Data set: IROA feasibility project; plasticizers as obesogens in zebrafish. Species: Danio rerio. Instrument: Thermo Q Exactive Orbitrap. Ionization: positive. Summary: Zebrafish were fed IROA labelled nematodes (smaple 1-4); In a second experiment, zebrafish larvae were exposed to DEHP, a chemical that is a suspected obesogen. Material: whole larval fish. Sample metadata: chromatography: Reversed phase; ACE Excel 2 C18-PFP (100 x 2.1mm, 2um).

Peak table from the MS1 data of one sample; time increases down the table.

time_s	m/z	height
701	353.156	1.1e5
701	113.059	7.6e4
701	225.147	1.6e5
702	79.018	2.4e5
702	208.039	6.7e4
702	89.507	1.1e5
703	244.226	4.6e4
703	95.044	8.4e4
705	155.106	1.3e5
705	102.062	6.3e4
705	109.101	5.2e4
705	89.507	1.0e5
705	247.130	4.9e4
706	79.018	2.3e5
707	295.191	8.0e4
707	213.148	1.1e5
708	73.532	4.6e4
708	94.065	4.3e4
708	305.172	4.1e4
708	265.178	3.8e4
709	309.130	2.2e5
709	304.175	1.6e5
709	113.059	1.3e5
709	89.507	1.0e5
709	102.007	6.7e4
709	837.256	4.8e4
709	299.185	5.0e4
710	90.507	5.3e4
711	172.169	6.8e4
711	83.536	4.1e4
711	392.287	3.8e4
711	90.548	3.8e4
712	317.150	1.6e5
712	209.154	1.2e5
713	261.087	6.4e4
713	102.062	5.1e4
714	176.554	3.9e4
714	188.061	8.3e4
714	309.169	3.8e4
714	90.507	5.3e4
715	79.018	2.3e5
715	482.370	2.1e5
715	186.185	5.7e4
715	487.322	4.0e4
716	171.138	1.3e5
716	465.340	5.6e4
717	90.505	4.1e4
717	177.127	3.8e4
718	73.532	4.3e4
718	134.045	4.3e4
718	79.018	2.2e5
718	157.122	1.3e5
718	139.111	9.4e4
719	169.159	8.0e4
720	113.017	4.3e4
720	89.507	9.8e4
720	229.179	5.1e4
720	167.107	3.6e4
720	73.532	4.3e4
721	293.173	5.2e4
721	79.018	2.1e5
721	255.158	6.9e4
721	259.190	6.7e4
721	235.130	4.2e4
722	367.332	7.6e4
722	73.532	4.0e4
723	389.313	3.9e4
723	209.190	7.8e4
724	172.169	1.4e5
725	544.340	4.3e4
726	185.153	6.0e4
727	219.138	7.2e4
727	181.086	6.9e4
727	183.138	5.4e4
727	219.606	1.0e5
727	199.093	8.3e4
727	262.143	3.0e5
727	203.107	2.2e5
727	161.096	7.8e4
727	165.054	3.7e4
728	156.042	1.5e5
728	328.211	8.6e4
728	99.014	3.6e4
728	502.290	7.8e4
729	79.018	1.8e5
731	333.166	1.6e5
731	216.096	9.0e4
731	293.173	4.8e4
732	209.154	2.6e5
732	317.279	5.6e4
732	153.127	5.7e4
733	309.169	1.1e5
734	135.080	1.1e5
734	88.023	1.1e5
734	227.200	8.2e4
734	263.221	4.3e4
734	79.018	2.1e5
735	89.507	7.9e4
736	285.205	6.0e4
736	373.294	4.0e4
737	82.022	8.2e4
738	295.189	6.6e4
738	523.385	4.9e4
738	79.018	1.9e5
738	318.300	1.2e5
738	90.507	4.6e4
738	288.289	3.6e4
739	540.411	1.8e5
739	89.507	8.1e4
740	345.226	6.1e4
741	171.138	2.1e5
741	185.627	5.5e4
741	355.283	3.6e4
741	413.289	1.1e5
741	373.294	6.8e4
741	391.306	6.4e4
741	255.195	8.6e4
741	277.177	7.1e4
741	183.174	6.0e4
742	73.532	3.6e4
742	89.507	7.3e4
742	327.006	2.9e5
742	111.117	1.3e5
742	350.987	6.0e4
742	239.162	5.3e4
742	331.002	9.4e4
742	290.269	7.5e4
742	348.988	6.7e4
742	153.091	4.2e4
743	186.221	1.8e5
745	245.077	3.1e5
745	149.023	1.7e5
746	163.132	1.7e5
746	359.238	1.5e5
746	103.075	5.7e4
746	90.507	4.6e4
747	79.018	1.7e5
747	89.507	7.8e4
748	191.143	2.3e5
748	213.148	1.4e5
748	195.137	7.9e4
748	79.018	1.6e5
750	376.201	1.9e5
750	273.206	4.4e4
750	102.062	4.1e4
751	311.185	1.2e5
751	89.507	7.2e4
751	288.254	4.2e4
752	79.018	1.8e5
752	211.169	3.9e4
752	228.120	2.3e5
752	414.214	1.5e5
752	88.023	1.4e5
752	423.297	4.9e4
753	79.018	2.0e5
753	768.542	8.1e4
753	434.310	7.6e4
753	419.302	7.6e4
753	773.497	7.4e4
753	405.285	5.1e4
753	751.512	4.7e4
753	108.536	4.6e4
753	307.224	4.2e4
754	89.507	7.1e4
754	243.195	4.9e4
755	200.201	2.0e5
755	193.122	1.5e5
755	217.180	9.9e4
755	169.093	5.1e4
755	102.007	3.9e4
755	104.107	6.1e4
755	79.018	1.7e5
756	235.132	4.9e4
757	244.262	1.3e5
757	110.522	6.0e4
757	181.122	1.2e5
757	241.142	8.0e4
757	310.257	3.7e4
758	257.211	6.6e4
758	202.086	1.0e5
758	89.507	6.9e4
758	279.192	5.7e4
758	357.120	5.5e4
758	191.143	3.9e4
759	364.223	6.2e4
759	239.201	3.8e4
759	272.257	2.3e5
759	293.152	4.1e4
759	82.537	1.4e5
759	598.449	9.4e4
759	85.101	6.9e4
760	79.018	1.5e5
760	89.507	6.6e4
761	217.104	5.9e4
761	267.194	3.9e4
761	295.191	3.0e5
761	335.218	1.3e5
761	239.127	5.2e4
761	335.183	4.9e4
761	330.227	8.7e4
761	313.236	8.1e4
762	288.289	9.1e4
762	224.090	5.0e4
762	302.135	3.1e5
762	120.081	1.3e5
763	219.195	1.0e5
763	299.257	7.9e4
763	317.268	3.8e4
763	236.222	6.6e4
764	79.018	1.6e5
765	244.226	4.2e4
765	200.237	8.0e4
765	89.507	7.2e4
765	186.185	5.6e4
766	339.153	4.7e4
766	187.585	3.6e4
766	196.591	8.2e4
767	437.193	2.4e5
767	415.212	1.3e5
767	432.237	8.1e4
767	225.148	7.1e4
767	460.269	5.5e4
767	453.167	5.5e4
767	339.250	6.2e4
767	197.153	5.7e4
767	334.294	4.9e4
768	281.247	1.4e5
768	299.256	1.3e5
768	171.138	1.1e5
768	153.127	6.9e4
768	297.081	2.0e5
768	223.063	1.7e5
768	332.119	1.4e5
768	197.537	9.8e4
768	315.092	5.4e4
768	367.172	4.5e4
768	362.217	3.6e4
768	219.174	1.1e5
769	79.018	1.5e5
770	183.174	5.3e4
771	89.507	5.5e4
771	353.144	4.5e4
772	79.018	1.4e5
772	205.158	3.7e4
772	227.199	1.8e5
772	249.182	1.3e5
772	244.226	4.7e4
772	89.507	6.2e4
773	409.219	4.1e4
773	200.201	1.2e5
773	227.128	1.1e5
773	227.164	9.7e4
773	209.154	4.2e4
773	338.289	3.6e4
773	249.109	8.5e4
774	251.164	2.4e5
775	231.158	6.4e4
775	253.140	5.7e4
775	288.289	5.5e4
775	294.262	1.2e5
775	299.219	1.2e5
775	277.237	1.2e5
776	526.293	3.8e4
776	79.018	1.4e5
776	323.219	7.2e4
776	528.409	5.5e4
777	92.522	6.7e4
778	265.179	8.7e4
778	185.153	8.5e4
778	258.279	1.4e5
778	339.250	3.0e5
778	317.268	2.2e5
778	219.138	1.4e5
778	334.294	1.3e5
778	263.237	6.8e4
778	223.169	4.9e4
778	287.221	3.9e4
779	484.382	1.0e5
779	656.491	4.3e4
779	233.210	2.7e5
779	107.070	3.6e4
779	79.018	1.4e5
779	250.238	7.7e4
780	89.507	6.0e4
780	215.163	5.6e4
780	127.111	4.0e4
780	241.107	6.9e4
780	200.201	4.6e4
781	233.190	1.1e5
781	227.200	7.0e4
782	440.358	1.5e5
782	378.212	4.6e4
782	104.107	7.4e4
782	568.337	5.5e4
782	256.263	5.3e4
783	281.173	6.3e4
783	79.018	1.3e5
784	396.332	2.2e5
784	401.287	7.0e4
785	197.190	7.0e4
785	379.303	4.9e4
785	457.203	4.2e4
786	85.076	5.0e4
786	307.188	6.3e4
786	252.196	5.6e4
788	335.279	1.4e5
788	357.261	1.1e5
788	352.304	2.7e5
788	79.018	1.2e5
789	295.189	3.1e5
789	317.172	1.4e5
789	217.122	1.0e5
789	89.507	5.4e4
789	255.231	4.1e4
790	197.153	1.7e5
790	214.253	1.1e5
790	484.382	5.9e4
790	308.279	2.4e5
790	291.252	1.9e5
790	313.233	2.1e5
792	79.018	1.2e5
792	89.507	5.5e4
792	163.075	5.5e4
792	221.117	5.2e4
792	105.033	4.0e4
793	440.358	8.4e4
793	253.179	7.2e4
794	269.209	1.8e5
794	247.226	1.2e5
794	264.253	5.0e4
794	323.159	3.8e4
795	107.049	7.8e4
795	149.059	7.7e4
795	205.122	7.0e4
796	396.332	1.3e5
796	401.287	3.9e4
796	714.538	3.6e4
796	193.123	4.6e4
798	259.189	7.4e4
798	147.065	4.6e4
798	129.055	4.2e4
799	367.172	4.3e4
799	90.507	4.1e4
799	315.195	3.8e4
799	335.279	8.1e4
799	89.507	5.0e4
799	255.231	4.5e4
799	357.261	7.0e4
799	82.022	3.9e4
800	352.304	1.5e5
801	193.123	4.8e4
801	129.070	4.5e4
801	221.117	9.3e4
802	383.165	2.1e5
802	378.213	7.6e4
802	89.507	5.3e4
802	308.279	1.4e5
802	313.234	1.3e5
802	291.252	1.2e5
803	267.172	1.9e5
803	289.154	4.4e4
804	79.018	8.5e4
804	149.059	9.1e4
804	121.028	4.4e4
804	178.568	1.2e5
805	80.948	4.8e4
805	82.537	7.4e4
806	79.018	1.0e5
807	200.201	1.2e5
807	79.018	8.1e4
807	396.332	1.2e5
808	383.166	4.6e4
808	127.111	3.8e4
808	301.215	8.4e4
808	378.212	7.4e4
809	89.507	4.6e4
809	85.101	4.1e4
809	269.209	1.7e5
809	247.226	8.5e4
809	182.190	5.1e4
811	185.153	1.0e5
811	167.142	5.2e4
811	249.184	8.4e4
811	211.169	4.1e4
811	335.279	3.1e5
811	357.261	2.3e5
811	355.224	5.9e4
813	167.034	3.1e5
814	70.013	8.0e4
814	155.070	7.1e4
814	89.507	4.6e4
814	149.059	1.4e5
814	322.293	4.4e4
815	315.122	5.3e4
815	332.148	4.4e4
815	336.309	3.7e4
815	322.271	8.1e4
815	282.279	7.0e4
815	251.124	4.2e4
815	229.143	7.0e4
